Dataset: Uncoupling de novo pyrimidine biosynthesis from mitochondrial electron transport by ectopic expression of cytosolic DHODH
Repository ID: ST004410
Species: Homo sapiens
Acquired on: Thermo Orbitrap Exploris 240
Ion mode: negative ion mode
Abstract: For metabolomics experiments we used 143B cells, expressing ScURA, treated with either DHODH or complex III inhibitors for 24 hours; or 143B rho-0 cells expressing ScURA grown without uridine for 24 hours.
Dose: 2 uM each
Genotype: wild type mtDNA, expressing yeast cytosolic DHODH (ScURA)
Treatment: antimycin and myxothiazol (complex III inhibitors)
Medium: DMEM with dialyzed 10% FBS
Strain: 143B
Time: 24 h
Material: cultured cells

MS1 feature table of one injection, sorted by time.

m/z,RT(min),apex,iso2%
276.880,12.25,1.8e5,-
350.927,12.25,1.6e5,-
293.176,12.28,1.7e5,-
241.217,12.28,1.5e5,-
272.887,12.31,1.8e5,-
60.009,12.33,6.6e5,-
61.001,12.33,3.0e5,-
344.319,12.33,1.9e5,-
248.887,12.36,1.6e5,-
157.087,12.36,1.6e5,-
96.009,12.36,1.4e5,-
226.861,12.38,3.9e5,-
196.895,12.39,1.3e6,-
257.240,12.39,2.5e5,-
297.243,12.39,2.0e5,-
185.118,12.44,1.9e5,-
128.035,12.44,1.6e5,-
170.997,12.46,1.9e5,-
165.041,12.47,1.4e5,-
87.045,12.47,1.4e5,-
88.004,12.47,1.2e5,-
94.991,12.49,1.7e5,-
272.887,12.50,3.0e5,-
407.837,12.50,1.9e5,-
84.009,12.50,1.9e5,-
230.914,12.52,3.6e5,-
248.887,12.53,1.4e5,-
812.811,12.55,2.6e5,-
100.986,12.55,1.8e5,-
116.929,12.56,1.7e6,-
78.959,12.56,4.8e5,-
129.056,12.56,2.5e5,-
550.842,12.56,1.5e5,-
350.927,12.56,1.3e5,-
113.024,12.60,1.2e5,-
416.866,12.61,2.5e5,-
249.885,12.61,1.8e5,-
392.876,12.64,3.0e5,-
410.849,12.64,2.5e5,-
448.897,12.64,2.2e5,-
216.925,12.64,1.7e5,-
117.019,12.66,4.5e5,-
702.848,12.66,3.6e5,-
281.249,12.67,2.1e5,-
276.880,12.67,1.8e5,-
143.071,12.69,1.6e5,-
226.863,12.71,4.9e5,-
184.961,12.71,1.8e5,-
100.986,12.71,1.8e5,-
636.848,12.71,1.6e5,-
234.936,12.72,2.1e5,-
372.890,12.74,3.9e5,-
351.923,12.74,2.8e5,-
249.885,12.75,1.8e5,-
285.271,12.75,1.5e5,-
94.991,12.75,1.3e5,-
812.812,12.78,2.1e5,-
165.041,12.78,1.5e5,-
218.921,12.78,1.5e5,-
350.927,12.80,1.7e5,-
241.217,12.83,2.5e5,-
592.830,12.83,2.0e5,-
131.071,12.85,1.6e5,-
275.882,12.86,6.1e5,-
646.843,12.88,1.8e5,-
248.887,12.88,1.8e5,-
157.087,12.89,1.5e5,-
128.035,12.94,1.7e5,-
586.813,12.95,1.6e5,-
184.961,12.97,2.1e5,-
143.071,12.97,1.7e5,-
388.876,12.99,1.3e5,-
269.249,12.99,8.8e4,-
352.924,13.00,3.1e5,-
84.009,13.00,2.8e5,-
175.960,13.00,2.8e5,-
812.811,13.00,1.7e5,-
293.176,13.00,1.6e5,-
548.854,13.02,2.7e5,-
85.030,13.02,2.2e5,-
239.140,13.03,2.7e5,-
87.045,13.03,2.2e5,-
100.986,13.03,2.0e5,-
249.885,13.03,1.8e5,-
60.986,13.05,4.7e5,-
388.867,13.05,3.4e5,-
768.794,13.06,2.0e5,-
185.155,13.06,1.0e5,-
735.819,13.08,2.1e5,-
647.837,13.08,2.1e5,-
272.924,13.10,9.6e5,-
96.009,13.10,1.4e5,-
394.872,13.11,3.0e5,-
297.243,13.11,2.2e5,-
636.847,13.13,2.3e5,-
823.802,13.13,1.2e5,-
84.009,13.14,3.0e5,-
374.878,13.14,2.7e5,-
64.001,13.14,1.9e5,-
199.134,13.14,1.7e5,-
350.927,13.14,1.5e5,-
61.001,13.16,6.5e5,-
157.087,13.16,1.9e5,-
88.004,13.17,1.3e5,-
218.921,13.17,1.1e5,-
241.217,13.19,1.5e5,-
89.043,13.19,1.4e5,-
214.937,13.21,6.8e5,-
281.161,13.21,1.6e5,-
253.217,13.22,2.8e5,-
128.035,13.22,1.7e5,-
713.839,13.24,1.5e5,-
592.830,13.25,1.9e5,-
196.895,13.27,1.1e6,-
194.906,13.27,9.0e5,-
78.959,13.27,4.5e5,-
272.887,13.27,2.4e5,-
294.916,13.27,2.1e5,-
170.997,13.30,1.3e5,-
735.820,13.31,2.5e5,-
812.811,13.31,2.3e5,-
564.831,13.31,2.3e5,-
166.994,13.31,1.5e5,-
60.969,13.31,1.4e5,-
410.849,13.38,1.9e5,-
98.967,13.39,3.7e5,-
550.830,13.39,2.1e5,-
614.812,13.39,1.3e5,-
351.923,13.41,2.7e5,-
184.961,13.41,1.6e5,-
241.217,13.42,1.6e5,-
647.838,13.42,1.5e5,-
713.839,13.44,1.6e5,-
78.959,13.46,4.5e5,-
252.934,13.46,1.9e5,-
175.933,13.46,1.4e5,-
71.014,13.46,1.2e5,-
254.929,13.46,9.8e4,-
216.934,13.50,1.4e5,-
406.840,13.52,1.2e5,-
60.999,13.55,5.3e5,-
91.022,13.58,8.4e5,-
176.961,13.58,3.6e5,-
248.887,13.58,1.8e5,-
572.824,13.58,1.7e5,-
87.045,13.58,1.5e5,-
143.071,13.60,1.9e5,-
258.913,13.60,1.6e5,-
294.915,13.61,1.9e5,-
823.801,13.61,1.6e5,-
88.004,13.61,1.3e5,-
548.866,13.63,1.5e6,-
226.863,13.63,4.5e5,-
285.271,13.63,9.3e4,-
74.025,13.64,2.3e5,-
185.118,13.64,1.6e5,-
88.040,13.66,1.3e5,-
78.959,13.67,3.8e5,-
724.830,13.71,5.4e5,-
257.240,13.71,1.7e5,-
592.817,13.71,1.4e5,-
131.071,13.71,1.4e5,-
406.839,13.71,1.4e5,-
410.849,13.74,2.5e5,-
61.000,13.78,3.9e5,-
239.140,13.78,2.4e5,-
570.836,13.78,2.3e5,-
60.987,13.80,4.9e5,-
281.249,13.80,2.0e5,-
281.160,13.80,1.9e5,-
746.812,13.85,3.6e5,-
234.936,13.85,2.6e5,-
96.960,13.85,2.5e5,-
492.861,13.85,1.7e5,-
194.906,13.89,6.2e5,-
196.895,13.89,4.8e5,-
143.071,13.89,2.0e5,-
74.992,13.89,1.2e5,-
84.009,13.91,3.5e5,-
216.925,13.91,2.3e5,-
293.176,13.91,1.4e5,-
647.839,13.92,2.6e5,-
394.871,13.92,2.4e5,-
241.217,13.92,2.4e5,-
571.833,13.92,1.5e5,-
129.056,13.96,3.1e5,-
252.934,13.96,1.3e5,-
102.056,13.96,1.2e5,-
735.820,13.97,2.0e5,-
570.848,14.00,9.2e5,-
61.000,14.02,5.7e5,-
61.003,14.02,2.1e5,-
94.991,14.02,1.7e5,-
87.045,14.02,1.3e5,-
60.987,14.05,5.7e5,-
116.929,14.07,7.6e5,-
91.022,14.08,4.9e5,-
199.170,14.08,4.3e5,-
768.794,14.08,2.9e5,-
297.243,14.08,2.1e5,-
234.936,14.08,2.0e5,-
73.030,14.10,4.4e5,-
257.240,14.10,2.4e5,-
185.118,14.10,1.6e5,-
394.884,14.11,9.9e5,-
60.999,14.11,5.1e5,-
416.866,14.13,9.3e5,-
438.848,14.13,7.2e5,-
592.830,14.13,5.9e5,-
614.812,14.13,4.6e5,-
636.794,14.14,4.8e5,-
157.123,14.14,1.6e5,-
143.108,14.14,1.2e5,-
100.986,14.16,1.1e6,-
298.906,14.16,4.3e5,-
566.794,14.16,3.4e5,-
460.830,14.16,2.9e5,-
116.929,14.18,8.2e5,-
194.906,14.18,6.8e5,-
419.844,14.18,3.3e5,-
531.794,14.18,3.2e5,-
478.840,14.18,3.0e5,-
388.857,14.18,2.8e5,-
478.812,14.18,2.5e5,-
366.862,14.18,2.5e5,-
184.961,14.18,1.1e5,-
162.960,14.19,1.3e6,-
452.831,14.19,6.3e5,-
399.848,14.19,6.3e5,-
60.999,14.19,5.5e5,-
324.885,14.19,4.8e5,-
346.866,14.19,4.2e5,-
584.776,14.19,3.3e5,-
467.821,14.19,2.9e5,-
335.876,14.19,2.4e5,-
60.991,14.21,1.1e6,-
558.795,14.21,7.5e5,-
472.827,14.21,5.6e5,-
505.813,14.21,4.7e5,-
664.760,14.21,4.7e5,-
611.777,14.21,3.3e5,-
717.741,14.21,3.3e5,-
64.001,14.21,1.8e5,-
479.831,14.22,9.7e5,-
525.809,14.22,7.5e5,-
631.773,14.22,3.3e5,-
446.845,14.24,1.1e6,-
638.778,14.24,8.6e5,-
499.827,14.24,6.6e5,-
711.756,14.24,6.0e5,-
797.724,14.24,4.9e5,-
771.403,14.24,4.4e5,-
770.724,14.24,3.1e5,-
691.760,14.25,8.4e5,-
784.735,14.25,4.1e5,-
521.822,14.25,3.5e5,-
749.413,14.25,3.3e5,-
627.786,14.25,2.8e5,-
731.412,14.25,2.3e5,-
806.724,14.25,2.2e5,-
850.706,14.27,4.3e5,-
764.738,14.27,3.3e5,-
678.770,14.27,2.7e5,-
60.999,14.28,4.8e5,-
86.975,14.33,6.0e5,-
665.439,14.33,4.3e5,-
78.959,14.33,3.7e5,-
855.377,14.33,2.7e5,-
258.913,14.35,1.7e6,-
236.931,14.35,1.2e6,-
430.849,14.36,8.3e5,-
364.877,14.38,1.1e6,-
536.813,14.38,8.1e5,-
744.743,14.38,7.4e5,-
60.991,14.38,5.9e5,-
60.990,14.38,5.7e5,-
746.754,14.38,4.6e5,-
167.961,14.38,2.7e5,-
479.831,14.39,1.2e6,-
320.885,14.39,6.4e5,-
60.986,14.39,5.4e5,-
246.898,14.39,5.3e5,-
268.929,14.39,4.2e5,-
74.962,14.39,2.9e5,-
691.760,14.42,9.8e5,-
378.885,14.42,8.7e5,-
166.960,14.42,3.7e5,-
70.311,14.44,4.9e5,-
389.876,14.44,3.7e5,-
255.229,14.44,3.2e5,-
60.759,14.46,8.9e5,-
73.976,14.46,6.4e5,-
352.862,14.46,6.2e5,-
190.944,14.46,5.9e5,-
640.790,14.46,4.0e5,-
580.813,14.47,1.5e6,-
789.738,14.47,1.2e6,-
724.773,14.47,1.1e6,-
605.792,14.47,1.1e6,-
226.864,14.47,1.0e6,-
655.289,14.47,9.2e5,-
334.882,14.47,8.8e5,-
470.841,14.47,8.7e5,-
792.741,14.47,8.7e5,-
400.883,14.47,8.6e5,-
334.907,14.47,8.1e5,-
788.088,14.47,5.5e5,-
590.814,14.49,1.6e6,-
269.928,14.49,1.4e6,-
708.272,14.49,8.1e5,-
521.823,14.49,7.4e5,-
586.817,14.49,7.3e5,-
180.926,14.49,6.2e5,-
64.424,14.49,5.5e5,-
392.854,14.49,4.9e5,-
124.972,14.49,4.3e5,-
83.724,14.49,4.1e5,-
338.897,14.49,4.0e5,-
256.927,14.49,3.3e5,-
190.955,14.49,2.9e5,-
873.377,14.50,1.5e6,-
303.909,14.50,1.1e6,-
228.924,14.50,1.1e6,-
91.637,14.50,9.9e5,-
668.785,14.50,9.0e5,-
719.428,14.50,8.9e5,-
822.752,14.50,7.4e5,-
315.402,14.50,5.9e5,-
717.446,14.50,4.1e5,-
508.836,14.52,1.4e6,-
335.398,14.52,1.3e6,-
621.814,14.52,1.1e6,-
860.381,14.52,1.1e6,-
866.716,14.52,1.1e6,-
705.771,14.52,8.6e5,-
440.886,14.52,8.1e5,-
632.805,14.52,8.0e5,-
499.827,14.52,7.9e5,-
860.714,14.52,7.9e5,-
402.371,14.52,7.3e5,-
658.774,14.52,7.2e5,-
76.198,14.52,7.1e5,-
732.759,14.52,6.6e5,-
700.760,14.52,6.0e5,-
642.778,14.52,6.0e5,-
315.902,14.52,4.2e5,-
720.265,14.52,3.5e5,-
242.945,14.52,3.2e5,-
648.118,14.53,1.6e6,-
864.717,14.53,1.5e6,-
442.864,14.53,1.5e6,-
683.774,14.53,1.3e6,-
100.002,14.53,1.3e6,-
373.867,14.53,1.3e6,-
838.391,14.53,1.2e6,-
585.796,14.53,1.2e6,-
732.426,14.53,1.1e6,-
754.417,14.53,1.1e6,-
826.730,14.53,1.0e6,-
205.966,14.53,9.9e5,-
739.428,14.53,9.8e5,-
79.863,14.53,9.8e5,-
810.070,14.53,9.6e5,-
727.779,14.53,9.3e5,-
833.742,14.53,9.1e5,-
795.415,14.53,8.2e5,-
552.810,14.53,7.7e5,-
207.953,14.53,6.9e5,-
830.737,14.53,6.7e5,-
811.735,14.53,5.3e5,-
82.085,14.53,5.0e5,-
758.776,14.53,4.8e5,-
377.901,14.53,4.8e5,-
323.905,14.53,4.7e5,-
547.326,14.53,4.6e5,-
356.903,14.53,4.5e5,-
771.403,14.53,3.3e5,-
110.216,14.53,2.9e5,-
183.984,14.55,1.5e6,-
746.755,14.55,1.4e6,-
719.095,14.55,1.3e6,-
164.964,14.55,1.2e6,-
420.863,14.55,1.1e6,-
454.351,14.55,1.0e6,-
825.059,14.55,1.0e6,-
548.829,14.55,1.0e6,-
91.637,14.55,9.9e5,-
354.892,14.55,9.5e5,-
73.976,14.55,8.9e5,-
845.223,14.55,8.7e5,-
527.330,14.55,8.6e5,-
62.202,14.55,8.3e5,-
852.719,14.55,8.0e5,-
661.449,14.55,7.9e5,-
803.404,14.55,7.4e5,-
100.218,14.55,6.2e5,-
286.890,14.55,5.9e5,-
676.112,14.55,4.9e5,-
102.990,14.55,4.2e5,-
87.972,14.55,4.0e5,-
